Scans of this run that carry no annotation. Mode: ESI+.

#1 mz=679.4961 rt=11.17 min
> 409.2693 100
> 467.3094 97
> 438.2889 91
> 380.2481 77
> 447.2943 66
> 496.3312 64
> 525.3538 55
> 389.2501 54
> 351.2258 46
> 496.8295 42
> 313.2008 42
> 438.7935 42
> 409.7734 41
> 467.8128 40
> 525.8560 39
> 554.3752 38
> 380.7498 38
> 117.0952 35

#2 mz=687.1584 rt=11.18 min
> 685.4565 100
> 438.2920 57
> 447.2947 50
> 389.2530 48
> 467.3124 48
> 409.2703 43
> 679.4591 41
> 380.2481 41
> 496.3308 40
> 621.4219 40
> 505.3363 39
> 563.3771 35
> 525.3516 27
> 351.2285 27
> 467.8121 24
> 117.0943 23

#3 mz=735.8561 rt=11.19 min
> 686.8034 100
> 687.4724 86
> 687.1444 76
> 687.8040 68
> 716.4967 61
> 716.8256 57
> 716.1586 46
> 395.2526 41
> 438.2947 38
> 424.2727 35
> 482.3107 34
> 409.2608 33
> 525.3500 29
> 511.3387 28
> 696.9641 28
> 132.1056 27
> 696.7097 27
> 467.3103 25

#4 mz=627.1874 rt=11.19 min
> 624.4498 100
> 624.9554 67
> 226.9568 61
> 625.4688 37
> 158.9675 34
> 623.9199 33

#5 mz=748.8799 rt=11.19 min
> 745.5056 100
> 701.4774 91
> 746.5122 84
> 745.8378 80
> 701.8162 74
> 746.7581 72
> 745.1659 65
> 417.2663 65
> 475.3059 62
> 746.1751 55
> 388.2431 50
> 687.1375 49
> 438.2903 46
> 504.3292 45
> 467.3167 45
> 463.2894 45
> 702.1445 44
> 737.5023 44

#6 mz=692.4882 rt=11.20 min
> 467.3130 100
> 688.8119 92
> 431.2784 87
> 460.3021 85
> 689.1482 78
> 496.3365 69
> 409.2730 67
> 438.2869 67
> 489.3249 60
> 667.4571 60
> 674.7060 59
> 402.2613 57
> 667.7880 56
> 373.2376 53
> 674.9534 52
> 460.8050 48
> 431.7885 47
> 525.3499 46

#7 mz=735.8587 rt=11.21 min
> 687.1445 100
> 686.8096 57
> 687.4772 53
> 716.5003 28
> 438.2906 26
> 453.2967 26
> 687.8076 23
> 716.1605 20
> 361.2201 20
> 540.3586 19
> 563.3839 18
> 438.7928 17
> 117.0931 17
> 733.4838 17
> 467.8067 16
> 496.3397 16
> 679.4650 16
> 447.2917 16

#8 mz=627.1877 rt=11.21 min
> 624.4543 100
> 624.9537 37
> 90.9824 30
> 460.8108 30

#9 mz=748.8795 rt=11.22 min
> 747.0108 100
> 745.5084 94
> 746.7625 76
> 745.8471 76
> 745.1685 71
> 504.3302 67
> 446.2909 65
> 686.8093 64
> 746.1757 64
> 417.2715 62
> 737.5103 60
> 687.1439 58
> 687.4762 58
> 701.4830 57
> 475.3087 56
> 747.2641 55
> 702.1505 53
> 746.5186 52

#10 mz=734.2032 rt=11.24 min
> 687.1384 100
> 686.8019 86
> 687.4786 70
> 731.1655 43
> 730.8315 41
> 731.5029 37
> 453.2959 37
> 731.8315 27
> 438.2939 27
> 419.2695 24
> 714.4857 22
> 621.4229 21
> 447.2931 20
> 569.3849 19
> 687.8210 18
> 496.3346 18
> 593.3893 17
> 380.2483 17

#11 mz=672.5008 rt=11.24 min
> 670.9433 100
> 670.7012 76
> 670.4472 73
> 108.0899 59
> 447.2952 58
> 563.3835 43
> 175.1389 38
> 117.0947 35
> 166.1331 32
> 505.3406 31
> 497.3202 31
> 621.4158 28
> 137.1092 28
> 670.2101 27
> 655.9532 26
> 99.0845 26
> 504.3221 24
> 669.9606 23

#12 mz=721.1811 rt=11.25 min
> 701.8146 100
> 701.4844 86
> 718.7301 47
> 702.1522 44
> 718.9800 33
> 702.4820 18
> 719.2292 15
> 132.1054 15
> 718.4753 15
> 702.9771 11
> 702.8190 10
> 447.2962 10
> 703.4783 10
> 703.7256 10
> 719.4692 9
> 718.0031 9
> 703.2310 9
> 686.7977 8

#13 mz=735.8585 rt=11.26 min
> 687.1343 100
> 687.4703 55
> 438.2891 45
> 733.2383 42
> 686.8035 37
> 424.2725 35
> 467.3100 32
> 709.4673 29
> 395.2520 28
> 453.2934 28
> 540.3551 28
> 733.4827 25
> 621.4179 25
> 496.3309 24
> 447.2897 23
> 389.2553 23
> 409.2667 23
> 482.3131 22

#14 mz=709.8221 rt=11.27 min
> 687.1376 100
> 686.8015 95
> 687.4706 72
> 687.8049 37
> 706.4847 23
> 706.8166 17
> 707.7200 15
> 706.1489 14
> 688.1397 14
> 707.4717 13
> 707.1541 10
> 707.9696 10
> 708.2180 9
> 688.4717 6

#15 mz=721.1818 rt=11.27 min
> 701.8110 100
> 701.4778 84
> 702.1464 75
> 718.9785 49
> 718.4723 39
> 718.7247 37
> 719.2307 36
> 702.9802 29
> 702.4869 27
> 132.1040 24
> 438.2905 22
> 717.4952 17
> 702.8182 17
> 679.4635 17
> 719.4908 16
> 563.3773 14
> 431.2872 13
> 685.7034 12

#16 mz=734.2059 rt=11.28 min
> 687.1348 100
> 686.8021 83
> 687.4697 57
> 453.2968 44
> 482.3126 41
> 505.3345 36
> 687.8079 36
> 447.2925 35
> 731.1595 35
> 395.2545 34
> 409.2661 34
> 511.3327 32
> 730.8281 31
> 477.3065 30
> 389.2504 26
> 467.3126 25
> 438.2899 23
> 679.4673 23

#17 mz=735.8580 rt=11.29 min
> 733.2363 100
> 687.1374 95
> 733.4870 78
> 453.2936 63
> 733.7364 58
> 687.4710 55
> 438.2892 50
> 732.9742 45
> 686.7988 45
> 395.2491 45
> 424.2666 44
> 389.2529 43
> 409.2653 43
> 419.2598 42
> 679.4601 40
> 117.0946 40
> 467.3041 40
> 447.2907 39

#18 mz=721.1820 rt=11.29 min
> 701.4743 100
> 701.8140 76
> 719.2236 56
> 718.7263 55
> 702.1412 52
> 117.0945 49
> 718.9745 49
> 132.1040 45
> 703.2273 43
> 719.4695 43
> 402.2611 43
> 718.4802 43
> 703.4792 42
> 447.2922 37
> 409.2720 36
> 431.2804 33
> 115.0792 30
> 438.2823 29

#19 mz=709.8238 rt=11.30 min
> 687.1385 100
> 686.8018 82
> 687.4708 70
> 706.8163 52
> 706.4830 52
> 706.1506 37
> 687.8060 33
> 707.1506 25
> 707.7185 18
> 707.9689 16
> 707.4756 15
> 688.1428 10
> 708.2194 9
> 692.2214 6

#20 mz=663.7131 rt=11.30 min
> 660.4372 100
> 660.1854 72
> 417.2695 49
> 644.6887 41
> 660.6995 37
> 645.2036 34
> 389.2474 33
> 661.4195 30
> 649.1767 29
> 432.2651 29
> 563.3776 29
> 652.4261 28
> 613.3948 28
> 649.4262 27
> 497.3106 26

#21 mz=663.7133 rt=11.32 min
> 660.1866 100
> 431.2769 58
> 660.4321 53
> 226.9564 42
> 526.3363 41
> 661.4404 39
> 446.2781 39
> 656.9245 38
> 599.3961 37
> 577.3659 36
> 660.6841 36
> 504.3195 34
> 447.2801 34
> 453.2853 33
> 490.8056 32
> 133.0909 32
> 657.4333 30
> 661.1945 30

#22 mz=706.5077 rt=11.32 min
> 686.8017 100
> 687.1354 86
> 687.4713 62
> 703.4756 47
> 703.2219 42
> 702.9706 26
> 703.7222 26
> 687.8043 21
> 703.9683 11
> 692.2197 8
> 688.1356 8
> 409.2654 6
> 692.4636 6
> 685.9525 6
> 702.8102 6
> 438.2913 5
> 686.2105 5
> 686.7021 5

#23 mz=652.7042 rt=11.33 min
> 649.4286 100
> 649.1736 58
> 649.6935 37
> 649.9128 25
> 446.2909 23
> 504.3256 20
> 461.2793 20
> 226.9556 19
> 555.8629 19
> 117.0948 19
> 648.9312 18
> 526.3443 17
> 609.3830 17
> 562.3685 16
> 489.2994 15
> 533.3453 15
> 649.5292 15
> 359.2240 15

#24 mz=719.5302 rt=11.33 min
> 716.4847 100
> 703.2250 76
> 716.1398 72
> 431.2777 67
> 717.4883 66
> 679.4570 65
> 117.0947 61
> 460.2987 59
> 409.2685 57
> 525.3494 53
> 447.2915 52
> 233.1753 47
> 389.2465 47
> 157.1266 46
> 175.1343 45
> 716.8214 44
> 703.4742 43
> 717.9971 43

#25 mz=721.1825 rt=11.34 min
> 460.2990 100
> 718.7154 95
> 496.3269 90
> 505.3308 86
> 447.2932 86
> 621.4113 83
> 433.2720 79
> 380.2439 79
> 717.9812 77
> 402.2568 76
> 518.3378 76
> 409.2648 71
> 431.2791 71
> 701.8077 68
> 175.1351 67
> 489.3200 64
> 525.3476 64
> 718.2214 63

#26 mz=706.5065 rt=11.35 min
> 687.1337 100
> 686.7959 79
> 703.4724 69
> 703.2198 68
> 687.4661 52
> 702.9695 41
> 703.7211 38
> 687.8018 29
> 703.9716 15
> 702.8100 14
> 438.2878 13
> 679.4513 11
> 704.2238 10
> 685.9499 10
> 704.4786 10
> 467.3062 9
> 692.2109 9
> 496.8303 8

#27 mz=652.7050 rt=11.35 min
> 649.4232 100
> 649.1801 83
> 649.6811 71
> 649.9223 60
> 468.3018 37
> 533.3413 33
> 175.1332 32
> 226.9499 31
> 511.3389 30
> 598.8956 28
> 425.2655 28
> 650.4059 27
> 541.3538 27
> 417.2751 26

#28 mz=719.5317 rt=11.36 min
> 525.3495 100
> 431.2770 95
> 489.3196 89
> 717.4860 85
> 380.2430 79
> 491.3204 77
> 433.2686 77
> 438.2896 74
> 460.2960 72
> 716.1476 70
> 409.7658 67
> 409.2668 67
> 717.9772 67
> 447.2869 66
> 373.2347 65
> 467.3112 65
> 716.8165 62
> 679.4552 59

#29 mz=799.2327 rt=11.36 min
> 784.5283 100
> 721.4886 96
> 467.3056 90
> 720.8196 85
> 157.1238 64
> 380.2436 59
> 409.2603 58
> 737.5132 57
> 496.3349 55
> 525.3492 55
> 736.1646 51
> 554.3714 51
> 490.3074 50
> 468.3024 48
> 769.8564 48
> 735.8356 48
> 687.1317 47
> 706.1479 46

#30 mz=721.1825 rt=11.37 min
> 460.3007 100
> 438.2901 97
> 467.3059 91
> 431.2774 88
> 409.2680 88
> 447.2911 85
> 489.3167 84
> 518.3389 81
> 679.4566 77
> 175.1360 76
> 621.4146 75
> 431.7794 72
> 717.9787 67

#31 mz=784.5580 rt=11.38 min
> 735.8304 100
> 721.1528 96
> 735.4969 71
> 720.8275 50
> 706.4785 49
> 736.1624 44
> 721.4816 41
> 613.4039 39
> 591.8872 37
> 781.5237 36
> 706.8122 34
> 781.1857 34
> 468.2925 33
> 439.2713 33
> 175.1376 32
> 764.8453 31
> 482.3209 30
> 511.3391 30

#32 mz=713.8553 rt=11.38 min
> 711.4667 100
> 711.2188 77
> 710.9675 57
> 711.7207 56
> 496.3287 30
> 460.2996 30
> 687.4695 28
> 431.2766 27
> 467.3062 26
> 489.3181 26
> 711.9662 25
> 380.2450 24
> 117.0924 24
> 402.2581 22
> 525.3448 21
> 438.2814 20
> 491.3143 18
> 518.8439 18

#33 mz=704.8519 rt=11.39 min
> 703.2198 100
> 701.8094 82
> 702.9689 67
> 702.1436 60
> 701.4732 51
> 687.1341 42
> 686.8013 36
> 702.4805 33
> 505.3349 25
> 621.4116 24
> 389.2493 24
> 702.8132 22
> 409.2661 21
> 679.4562 21
> 438.2885 18
> 496.3253 17
> 447.2899 17
> 117.0942 17

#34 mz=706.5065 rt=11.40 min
> 703.2260 100
> 703.4773 93
> 686.8066 79
> 687.1406 70
> 703.7255 59
> 679.4594 55
> 702.9778 54
> 438.2889 54
> 467.3109 53
> 496.3319 48
> 447.2933 46
> 409.2706 44
> 687.4738 43
> 525.3553 36
> 505.3362 33
> 117.0949 32
> 380.2486 32
> 621.4185 31

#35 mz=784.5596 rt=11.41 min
> 706.4860 100
> 721.5029 77
> 735.5012 68
> 769.8726 58
> 721.1529 57
> 720.8282 56
> 467.8107 52
> 769.5291 47
> 735.8337 47
> 736.1822 43
> 740.0079 43
> 409.2657 43
> 706.1490 42
> 475.3037 41
> 99.0807 39
> 447.2953 39
> 438.2924 38
> 525.3536 38

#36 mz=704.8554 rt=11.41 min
> 703.2263 100
> 702.9749 68
> 701.8184 52
> 438.2890 44
> 447.2953 40
> 702.1523 34
> 467.3123 33
> 380.2495 31
> 496.3311 29
> 409.2693 29
> 505.3355 28
> 679.4647 28
> 701.4825 28
> 389.2558 27
> 621.4210 25
> 467.8092 20
> 525.3507 20
> 702.4799 19

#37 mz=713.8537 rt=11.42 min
> 711.2253 100
> 711.4787 89
> 710.9739 71
> 711.7255 49
> 711.9753 21
> 431.2814 21
> 460.3046 20
> 489.3264 17
> 380.2475 15
> 447.2924 15
> 409.2735 14
> 438.2933 13
> 496.3331 12
> 402.2622 12
> 467.3132 12
> 711.8052 12
> 467.8141 11
> 431.7829 11

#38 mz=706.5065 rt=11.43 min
> 703.4789 100
> 438.2924 89
> 703.2282 86
> 679.4606 67
> 467.3130 64
> 703.7299 61
> 389.2540 61
> 505.3378 60
> 409.2729 58
> 702.9778 55
> 447.2939 54
> 525.3551 54
> 687.1375 51
> 563.3784 51
> 117.0949 50
> 496.3377 45
> 438.7915 42
> 703.9822 40

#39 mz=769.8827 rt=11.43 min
> 721.1642 100
> 721.5000 91
> 706.4899 86
> 706.1589 71
> 720.8231 66
> 721.8374 58
> 706.8337 37
> 417.2665 37
> 750.1878 34
> 533.3481 32
> 446.2882 28
> 489.3236 28
> 226.9540 26
> 467.3166 26
> 504.3295 26
> 707.1559 25
> 525.3589 25
> 388.2477 24

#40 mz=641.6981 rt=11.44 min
> 638.6783 100
> 431.2852 96
> 216.9253 94
> 497.3283 73
> 638.1838 58
> 424.2734 57
> 453.3020 56
> 381.2458 55
> 632.3832 54

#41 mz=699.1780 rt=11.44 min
> 467.3129 100
> 438.2934 84
> 447.2969 73
> 496.3332 66
> 409.2711 57
> 380.2502 57
> 389.2571 55
> 554.3773 52
> 696.9671 49
> 696.7203 47
> 525.3572 46
> 351.2281 43
> 525.8573 42
> 496.8361 39
> 696.4642 38
> 679.4560 35
> 505.3393 34
> 438.7937 32

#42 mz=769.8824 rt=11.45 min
> 721.1650 100
> 706.1516 52
> 720.8319 52
> 706.4928 42
> 721.8402 42
> 706.8294 38
> 721.4875 33
> 737.4993 29
> 226.9545 29
> 446.7903 23
> 438.2948 22
> 446.2937 22
> 447.2982 21
> 99.0844 20
> 431.2809 18
> 562.3660 18
> 496.3408 18
> 767.5134 17

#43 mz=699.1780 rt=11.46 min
> 409.2701 100
> 438.2933 91
> 467.3140 83
> 380.2500 71
> 496.3339 69
> 525.3522 62
> 389.2504 58
> 525.8541 51
> 467.8164 47
> 409.7725 47
> 351.2291 45
> 447.2963 43
> 496.8357 42
> 438.7903 42
> 117.0944 41
> 505.3370 39
> 679.4614 37
> 696.7189 32

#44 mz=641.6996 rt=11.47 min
> 638.4271 100
> 639.4546 52
> 623.9291 38
> 638.9183 37

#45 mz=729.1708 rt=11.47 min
> 706.4894 100
> 706.1548 75
> 706.8221 64
> 707.1589 31
> 707.4908 12
> 707.8309 5

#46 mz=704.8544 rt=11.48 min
> 467.3146 100
> 703.2272 97
> 447.2960 93
> 438.2914 89
> 409.2702 80
> 505.3347 74
> 496.3340 74
> 679.4660 72
> 702.9735 69
> 389.2520 66
> 621.4211 65
> 380.2492 63
> 525.3522 61
> 467.8141 53
> 563.3783 48
> 438.7929 45
> 554.3734 43
> 701.8149 43

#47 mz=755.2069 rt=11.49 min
> 706.4871 100
> 706.8260 49
> 706.1593 44
> 707.1519 29
> 735.5054 23
> 424.2737 17
> 447.2971 15
> 735.8389 15
> 117.0949 13
> 409.2717 13
> 511.3356 12
> 482.3250 12
> 554.3715 11
> 467.8194 11
> 735.7621 11
> 753.5149 11
> 380.2520 11
> 525.8573 11

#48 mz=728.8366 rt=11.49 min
> 706.4887 100
> 706.1542 75
> 706.8230 67
> 707.1555 37
> 707.4918 12
> 725.5039 8
> 725.8398 5
> 725.1592 4

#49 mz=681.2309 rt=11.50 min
> 678.2061 100
> 678.4559 85
> 677.9543 63
> 678.7114 39
> 679.4636 27
> 678.9524 27
> 677.7305 18
> 664.4528 14
> 663.6894 11
> 664.2028 10
> 663.4581 9
> 679.2050 9
> 467.3114 9
> 663.9462 8
> 447.2927 8
> 525.3632 7
> 497.3168 7
> 409.2668 6

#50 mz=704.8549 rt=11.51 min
> 438.2914 100
> 496.3316 87
> 467.3119 86
> 447.2948 82
> 703.2249 74
> 409.2688 74
> 679.4645 72
> 621.4207 70
> 525.3522 64
> 505.3364 64
> 702.9758 63
> 389.2515 62
> 563.3765 62
> 380.2480 56
> 409.7696 51
> 467.8159 47
> 496.8342 46
> 554.3760 42

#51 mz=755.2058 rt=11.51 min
> 706.4882 100
> 706.8221 78
> 706.1529 42
> 707.1602 36
> 707.4921 20
> 496.3317 19
> 467.3047 19
> 739.7595 15
> 424.2727 15
> 540.3596 14
> 711.4753 14
> 735.5035 13
> 621.4286 12
> 735.8381 12
> 467.8221 12
> 751.5269 12
> 117.0962 12
> 438.2890 11

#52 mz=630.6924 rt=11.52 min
> 627.4517 100

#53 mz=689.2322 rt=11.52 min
> 687.1407 100
> 686.8055 73
> 687.4747 51
> 685.7187 12
> 117.0952 10
> 108.0901 9
> 505.3336 8
> 685.9591 8
> 686.4672 7
> 669.9517 7
> 670.7075 6
> 686.1978 6
> 563.3749 5
> 99.0853 5
> 670.2046 5
> 175.1368 4
> 137.1105 4
> 432.2779 4

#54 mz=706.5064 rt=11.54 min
> 438.2903 100
> 467.3125 83
> 409.2696 71
> 447.2939 65
> 496.3320 61
> 505.3357 58
> 679.4615 53
> 621.4202 50
> 389.2530 48
> 525.3566 46
> 563.3798 44
> 380.2471 43
> 467.8129 42
> 438.7963 42
> 117.0952 39

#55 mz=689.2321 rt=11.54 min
> 687.1388 100
> 686.8066 88
> 687.4731 80
> 685.7097 17
> 685.9521 12
> 115.0825 10
> 389.2555 10
> 175.1366 9
> 686.2065 9
> 505.3347 8
> 233.1750 8
> 563.3770 7
> 431.2821 7
> 137.1131 7
> 108.0903 7
> 226.9573 6
> 291.2220 6
> 555.3566 6

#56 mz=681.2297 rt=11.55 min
> 678.2062 100
> 678.4564 72
> 677.9544 54
> 678.7050 44
> 678.9576 25
> 677.7163 12
> 679.4568 10
> 679.2095 6
> 678.2800 4

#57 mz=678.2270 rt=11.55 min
> 674.6988 100
> 674.9504 83
> 675.2070 54
> 675.4599 26
> 496.3344 22
> 468.2965 18
> 665.4514 16
> 641.4326 15
> 391.2302 15
> 409.2646 15
> 133.0914 14
> 490.3178 14
> 583.3924 14
> 663.6896 13

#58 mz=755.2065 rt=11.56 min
> 706.4905 100
> 706.8256 59
> 706.1507 55
> 707.1537 52
> 453.2975 34
> 438.2899 33
> 467.3099 30
> 482.3196 27
> 511.3391 23
> 424.2814 23
> 496.3314 23
> 540.3612 21
> 467.8164 20
> 395.2578 19
> 447.2973 19
> 366.2339 19
> 679.4709 18
> 409.7711 18

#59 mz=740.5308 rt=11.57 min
> 720.8265 100
> 721.1624 90
> 721.4966 71
> 132.1064 32
> 721.8309 30
> 737.4936 27
> 736.8378 22
> 431.2861 20
> 621.4200 18
> 737.2489 17
> 722.1693 16
> 723.5009 16
> 489.3347 16
> 371.2431 16
> 721.9796 15
> 722.4985 15
> 175.1342 15
> 736.7455 15

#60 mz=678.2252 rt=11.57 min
> 674.7005 100
> 675.2064 50
> 674.9534 48
> 674.4615 39
> 675.4561 39
> 584.3840 37
> 526.3546 36
> 676.4666 31
> 664.1941 29
> 391.2288 28
> 397.2508 28
> 533.3586 26
> 439.2778 25
> 641.4371 25
> 676.1277 24
> 410.2515 23
> 461.2980 23
> 563.3682 23

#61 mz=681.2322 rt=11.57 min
> 678.2054 100
> 678.4570 74
> 678.7065 54
> 677.9540 50
> 678.9619 20
> 679.2151 10
> 679.4578 8
> 677.7128 6

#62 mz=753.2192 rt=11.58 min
> 706.1536 100
> 706.4851 88
> 706.8210 71
> 750.5140 49
> 751.0040 35
> 750.7551 34
> 424.2721 26
> 409.2720 24
> 482.3145 22
> 438.2844 22
> 366.2338 21
> 751.5049 20
> 453.2939 20
> 496.3241 19
> 482.8194 18
> 751.2535 18
> 453.8021 18
> 395.2514 18

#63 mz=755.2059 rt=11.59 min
> 706.4864 100
> 706.8200 64
> 707.1542 47
> 424.2786 44
> 482.3188 36
> 706.1531 36
> 409.2708 32
> 438.2932 29
> 467.3116 28
> 496.3347 27
> 453.8002 25
> 395.2529 24
> 453.2924 23
> 117.0939 23
> 447.3024 23
> 709.4632 21
> 753.5284 20
> 366.2352 20

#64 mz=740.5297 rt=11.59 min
> 721.1661 100
> 720.8292 88
> 737.4999 54
> 721.5065 40
> 467.3198 35
> 736.9957 30
> 409.2682 30
> 438.2980 29
> 737.2391 29
> 132.1049 27
> 736.7458 27
> 496.3328 27
> 518.3510 26
> 175.1365 25
> 460.8135 25
> 467.8132 24
> 721.8320 24
> 621.4254 23

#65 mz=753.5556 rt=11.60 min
> 706.1563 100
> 706.4922 95
> 706.8259 65
> 750.5078 55
> 453.2957 52
> 424.2760 47
> 750.7641 47
> 511.3357 46
> 751.0102 42
> 751.2623 39
> 737.5037 36
> 395.2525 36
> 117.0964 35
> 482.3195 35
> 447.2915 33
> 651.4251 31
> 707.1532 29
> 739.5055 28

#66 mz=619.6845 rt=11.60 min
> 540.0177 100
> 617.4298 91
> 158.9683 90
> 617.3887 86

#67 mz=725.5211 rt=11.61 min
> 706.4888 100
> 706.1517 81
> 706.8234 51
> 707.1571 25
> 721.8298 15
> 722.4868 15
> 722.1722 13
> 722.2371 13
> 722.7305 7
> 707.4777 6
> 722.9805 5

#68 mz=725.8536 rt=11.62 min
> 706.4873 100
> 706.1543 80
> 706.8215 66
> 707.1589 27
> 722.4923 10
> 722.1708 8
> 722.7383 7
> 707.4921 7
> 707.8318 6
> 722.2340 5
> 722.9848 4

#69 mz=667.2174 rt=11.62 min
> 663.9463 100
> 663.6981 89
> 663.4393 47
> 158.9670 45
> 664.4447 43
> 664.2017 41
> 665.4442 38
> 226.9572 30
> 562.3772 30
> 417.2674 27
> 664.4086 27
> 526.3442 27
> 641.4407 27
> 170.0336 25
> 627.9152 24
> 511.3347 23
> 652.9329 22

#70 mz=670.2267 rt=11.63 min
> 667.2001 100
> 667.4512 96
> 666.9507 63
> 667.7007 45
> 667.9504 23
> 668.2043 12

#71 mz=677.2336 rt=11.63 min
> 674.4418 100
> 117.0964 82
> 674.9529 73
> 674.6965 71
> 674.1940 59
> 675.2045 49
> 673.9406 48
> 554.3784 46
> 583.3929 44
> 533.3542 41
> 563.3668 41
> 388.2442 38
> 675.4799 35
> 628.4171 34
> 158.9657 33
> 592.3837 33
> 180.1084 33
> 403.2542 32

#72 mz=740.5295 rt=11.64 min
> 736.9955 100
> 737.4990 77
> 737.2416 65
> 467.3100 52
> 460.3053 49
> 489.3240 46
> 736.7484 46
> 496.3357 39
> 563.3776 37
> 117.0962 36
> 737.7400 34
> 380.2479 33
> 721.1658 32
> 409.2699 32
> 505.3385 32
> 438.2922 31
> 402.2599 31
> 447.2935 29

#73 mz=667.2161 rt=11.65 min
> 664.4379 100
> 663.6875 99
> 663.9525 94
> 226.9576 68
> 663.4280 52
> 665.4296 47
> 133.0891 46
> 562.3665 44
> 548.3641 41
> 664.1749 40
> 591.3992 40
> 475.3022 39
> 424.2711 37
> 366.2366 36

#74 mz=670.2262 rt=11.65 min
> 667.1983 100
> 667.4492 79
> 666.9498 51
> 667.7002 49
> 667.9500 26
> 668.1987 7

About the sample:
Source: Mus musculus
Mass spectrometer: impact
Extract: 50% methanol
Infection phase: post
Treatment: uninfected control
Latitude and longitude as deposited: 32.84 N, 117.26 W
Time: day 7 post-infection
Material: feces
Method: LC-MS C18 positive ESI, maXis Impact
Health: healthy
